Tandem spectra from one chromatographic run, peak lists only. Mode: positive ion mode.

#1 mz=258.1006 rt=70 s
above 30% of base peak	258.0975
below 10%	91.8780; 92.1254; 105.1421; 111.9168; 133.8464; 236.0527

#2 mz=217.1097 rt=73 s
above 30% of base peak	155.1336; 173.1410; 199.1824
10-30%	111.1184
below 10%	129.0060; 137.1728; 157.9703

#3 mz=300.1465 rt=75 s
above 30% of base peak	282.2682; 283.3018
10-30%	95.0937; 197.1584; 240.1211; 241.1697
below 10%	99.1288; 155.0755

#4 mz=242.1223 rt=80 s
above 30% of base peak	207.1644; 224.2529; 225.0969
10-30%	102.1340; 142.1870; 182.2335
below 10%	120.1265; 157.0436

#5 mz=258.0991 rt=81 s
above 30% of base peak	258.0974
below 10%	111.9603; 134.9340; 140.9993; 195.9925; 199.9455

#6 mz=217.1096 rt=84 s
above 30% of base peak	155.0853; 173.2164; 199.1825
10-30%	85.1103; 157.9172
below 10%	129.0611; 155.9615

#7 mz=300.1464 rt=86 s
above 30% of base peak	268.3235; 282.2396; 283.2988
10-30%	123.1550
below 10%	99.0203; 125.0738; 181.1523; 244.2343

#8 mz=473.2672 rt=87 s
above 30% of base peak	267.1754; 345.0397; 357.2197; 388.1654; 390.9988; 413.1352; 455.2977
10-30%	121.1117; 183.2001; 193.0979; 301.1794; 303.8694; 329.3227; 389.0540; 414.9684; 443.8523; 447.1156
below 10%	161.1917; 358.3553; 373.1969

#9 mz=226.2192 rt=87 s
above 30% of base peak	86.1139; 144.1618; 150.1526; 166.2055; 167.2130
10-30%	136.0973; 142.1420; 193.2269; 196.2054
below 10%	113.0201

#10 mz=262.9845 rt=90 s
above 30% of base peak	104.9751
10-30%	181.0992; 191.2454; 245.2598
below 10%	121.0119; 147.1138

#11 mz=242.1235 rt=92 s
above 30% of base peak	225.1205
10-30%	143.1202; 223.9627
below 10%	147.0818; 156.9523; 170.1532; 179.1996

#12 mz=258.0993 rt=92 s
above 30% of base peak	258.0973
below 10%	177.9218; 218.1968; 255.8408

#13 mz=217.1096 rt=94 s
above 30% of base peak	155.0982; 173.2026; 199.1465
10-30%	129.1201
below 10%	128.0187; 158.0069

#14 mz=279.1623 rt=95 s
above 30% of base peak	149.0783; 205.1914
10-30%	123.0577; 155.0738; 179.1161; 223.2559; 261.1875
below 10%	105.0974; 165.2081; 167.1722; 178.0499; 205.8149; 215.2523; 243.2292

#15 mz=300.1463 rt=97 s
above 30% of base peak	137.0152; 233.2139; 263.8985; 282.3433
10-30%	141.1053; 187.1385; 227.2692; 242.0420
below 10%	104.1363

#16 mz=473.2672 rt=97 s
above 30% of base peak	196.9151; 241.0508; 267.3046; 284.9487; 315.2894; 392.1167; 396.7917; 398.3689; 415.0583; 415.9570; 429.9454; 454.9739
10-30%	375.2946; 388.9431; 399.4324
below 10%	335.1589; 355.2614

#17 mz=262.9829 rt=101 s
above 30% of base peak	105.0719; 202.9557; 245.2759
10-30%	164.0453; 172.1345; 181.1230; 207.2122
below 10%	141.0926; 173.1245; 227.1137

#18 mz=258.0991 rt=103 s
above 30% of base peak	258.0972
below 10%	94.9576; 94.9638; 99.1098; 99.9976; 120.0512; 142.1602; 246.1568

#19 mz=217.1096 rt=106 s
above 30% of base peak	155.0912; 173.1281; 199.1125
10-30%	111.0418; 157.1919
below 10%	89.0215; 128.9126; 158.1617; 176.1740

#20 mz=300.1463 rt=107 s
above 30% of base peak	268.2435; 283.2363
10-30%	156.9715; 179.1460; 241.1289; 246.2231; 255.2544; 264.1818; 272.1712
below 10%	123.1611; 197.8741; 247.0954; 265.0144

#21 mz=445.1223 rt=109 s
above 30% of base peak	428.4349; 429.0791
10-30%	362.9581; 426.6992; 427.3507
below 10%	223.1294; 297.2708; 329.9348; 341.1465; 353.3153; 357.2851; 371.2157

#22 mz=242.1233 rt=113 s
above 30% of base peak	81.1132; 142.9931; 214.1712; 225.1606
10-30%	111.0541

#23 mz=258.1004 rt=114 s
above 30% of base peak	258.0974
below 10%	117.0237; 122.1577; 182.1330; 194.8434; 199.9671; 238.1417

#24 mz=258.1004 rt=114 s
above 30% of base peak	170.9226; 241.1346
10-30%	96.0656; 146.0786; 188.1640; 230.2223; 240.2607

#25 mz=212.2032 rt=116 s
above 30% of base peak	152.1691; 179.1666; 194.0533; 195.2133
10-30%	136.1445; 138.0478; 178.0396
below 10%	140.0896; 148.0925

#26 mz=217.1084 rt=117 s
above 30% of base peak	155.1633; 173.0213; 199.1463

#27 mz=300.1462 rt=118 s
above 30% of base peak	268.2917; 281.3382; 282.2591; 283.3286
10-30%	79.0964; 111.1069; 200.1326; 211.9902; 239.0139; 242.1184; 258.1925; 258.9434; 273.3112
below 10%	74.0483; 102.1394; 216.0915; 226.1929; 253.3165

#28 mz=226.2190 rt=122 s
above 30% of base peak	136.1253; 138.1605; 150.1636; 194.0466; 208.2139; 209.2206
10-30%	95.0997; 122.1562; 166.1608; 192.1847
below 10%	156.0370; 180.2187

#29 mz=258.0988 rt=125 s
above 30% of base peak	258.0974
below 10%	94.0521; 104.0089; 123.1329; 160.1004; 167.0454; 171.9158

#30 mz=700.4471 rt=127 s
above 30% of base peak	384.4391; 397.7388; 408.7858; 423.4070; 454.6695; 459.4123; 465.1195; 466.5155; 473.9056; 476.8588; 477.8959; 486.3492; 492.1548; 497.7155; 505.3024; 556.4403; 565.2120; 579.9887; 583.5565
10-30%	273.7642; 442.9670; 513.7260

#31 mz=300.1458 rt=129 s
above 30% of base peak	283.2034
10-30%	89.1136; 243.2621; 272.3419
below 10%	93.0664; 118.0637; 259.0490

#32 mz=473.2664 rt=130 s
above 30% of base peak	456.0237; 462.3083
10-30%	443.3567; 453.3624; 456.7429; 464.4508
below 10%	200.2370; 265.2447; 269.2503; 283.2259; 301.1799; 389.0567; 392.3127; 399.2289; 415.0950; 437.4501; 441.7814

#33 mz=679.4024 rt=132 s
above 30% of base peak	531.5191; 623.8920; 661.8063; 662.4119
10-30%	324.1681; 346.0704; 381.3329; 382.2161; 397.2591; 401.1877; 402.0030; 430.4878; 467.3393; 468.3744; 481.1775; 510.3027; 562.7727; 565.6534; 605.0134; 647.4062; 663.0240; 667.7039

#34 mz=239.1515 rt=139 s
above 30% of base peak	89.1208; 133.0114
10-30%	177.0481
below 10%	151.0699; 195.1075; 221.1273

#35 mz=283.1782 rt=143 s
above 30% of base peak	133.0865; 283.1761
10-30%	177.1128
below 10%	195.1234; 239.1497

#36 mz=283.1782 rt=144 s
above 30% of base peak	89.0332; 133.0303; 177.1000
10-30%	195.2213; 239.1436; 265.2668
below 10%	221.1473

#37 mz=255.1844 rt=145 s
above 30% of base peak	155.1921; 237.2208
10-30%	137.1051; 167.1380; 195.2290; 196.2232; 198.9290; 208.2443; 213.2026; 238.2342
below 10%	56.0134; 163.1153; 211.1263; 219.1939; 223.1702; 225.0435

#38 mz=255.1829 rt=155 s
above 30% of base peak	172.9691; 187.1070; 237.2848
10-30%	148.0442; 155.1997; 169.2117; 171.1618; 191.1689; 211.2180
below 10%	193.0581; 223.2012

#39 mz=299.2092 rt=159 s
above 30% of base peak	198.1761
10-30%	256.2620; 281.2812
below 10%	184.2218; 193.1960; 236.2724; 239.0909; 240.2026; 255.1628; 257.2922; 267.1083; 268.2826; 282.2537

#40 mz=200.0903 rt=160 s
above 30% of base peak	126.1246; 182.1992
10-30%	159.0091; 172.1336
below 10%	140.0910

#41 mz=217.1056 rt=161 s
above 30% of base peak	155.0261; 158.0273; 173.1834; 199.1372
10-30%	129.0483; 143.1870; 156.1078
below 10%	84.0885; 113.1259; 133.1503; 147.0951

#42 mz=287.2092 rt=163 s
above 30% of base peak	255.2714; 269.1655
10-30%	131.1370; 188.0882; 225.1820; 226.1678; 227.1198; 242.3011
below 10%	102.0428; 113.0952; 177.1001; 229.2184; 243.1209

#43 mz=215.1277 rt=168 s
above 30% of base peak	141.1679; 169.1549; 197.1061; 198.1676

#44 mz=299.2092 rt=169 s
above 30% of base peak	198.2242
10-30%	155.1103; 253.2987; 256.2380; 263.3127; 267.2357
below 10%	129.0645; 199.2280; 207.2502; 224.2798; 229.1208; 238.2640; 281.3201; 283.2259

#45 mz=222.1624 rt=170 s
above 30% of base peak	195.1501; 222.1631
10-30%	90.0797; 110.0971; 124.9940; 153.8469; 204.1402

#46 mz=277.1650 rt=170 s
above 30% of base peak	135.1137; 179.1058; 203.1356; 209.0151; 219.2322; 245.0750; 259.2354
10-30%	95.1133; 156.1054; 217.2485; 234.1885; 248.1123; 249.1861; 258.2852
below 10%	246.7799

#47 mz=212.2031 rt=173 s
above 30% of base peak	141.1275; 152.0040; 166.1722
10-30%	138.1009

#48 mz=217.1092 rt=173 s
above 30% of base peak	217.1072
10-30%	155.0710; 173.0819
below 10%	111.0449; 199.0977

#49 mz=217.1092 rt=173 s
above 30% of base peak	155.1218; 173.1228; 199.1195
10-30%	111.0529; 112.0015; 114.9426; 133.1035
below 10%	89.0813; 142.1820; 143.1222

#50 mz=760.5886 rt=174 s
above 30% of base peak	184.0390
10-30%	505.2148; 742.1284; 744.1856
below 10%	281.2282; 283.0663; 679.1030; 721.0459

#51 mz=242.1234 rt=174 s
above 30% of base peak	242.1217
below 10%	113.9422; 148.1181; 165.9811; 206.0326

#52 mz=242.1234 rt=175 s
above 30% of base peak	224.2061; 225.2469
10-30%	81.0634; 152.8984; 182.1152

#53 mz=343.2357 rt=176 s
above 30% of base peak	201.1879
10-30%	199.1711; 282.2948

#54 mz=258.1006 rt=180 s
above 30% of base peak	142.0829; 240.2978
10-30%	89.1104; 139.1236; 151.9452; 171.1534
below 10%	182.1503

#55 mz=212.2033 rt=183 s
above 30% of base peak	113.0713; 127.1348; 130.1656; 136.1064; 164.1665
10-30%	108.1187; 109.1307

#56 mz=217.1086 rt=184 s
above 30% of base peak	217.1075
10-30%	155.0711; 173.0811
below 10%	100.9951; 111.0439; 124.0657; 125.0959; 134.0312; 142.1227; 199.0961

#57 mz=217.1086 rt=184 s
above 30% of base peak	155.1122; 173.0841; 199.1614
10-30%	111.0660; 142.1239; 198.2427
below 10%	83.1055; 130.0844; 158.0189

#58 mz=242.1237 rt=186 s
above 30% of base peak	224.2863; 225.2543
10-30%	207.1693
below 10%	206.2103; 226.1772

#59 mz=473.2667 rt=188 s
above 30% of base peak	415.4798; 455.2981; 456.2798
10-30%	376.1465; 411.7801; 429.4062; 437.2654; 438.2738
below 10%	133.0613; 144.9964; 175.1726; 197.0370; 210.8422; 292.2778; 340.9268; 349.2110; 384.4037; 391.0986; 413.3094; 444.4195

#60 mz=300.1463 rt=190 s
above 30% of base peak	239.2002; 282.3374; 283.2986
10-30%	183.0870; 194.1405; 240.0027; 243.2905; 255.2303
below 10%	132.9750; 240.9298; 257.2585; 269.3112; 291.1709

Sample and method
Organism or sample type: Homo sapiens
MS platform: LTQ Orbitrap Velos
Material: cells
Treatment: viral protein orf7a plasmid
Strain: HEK293T
Time: 48 h
Project: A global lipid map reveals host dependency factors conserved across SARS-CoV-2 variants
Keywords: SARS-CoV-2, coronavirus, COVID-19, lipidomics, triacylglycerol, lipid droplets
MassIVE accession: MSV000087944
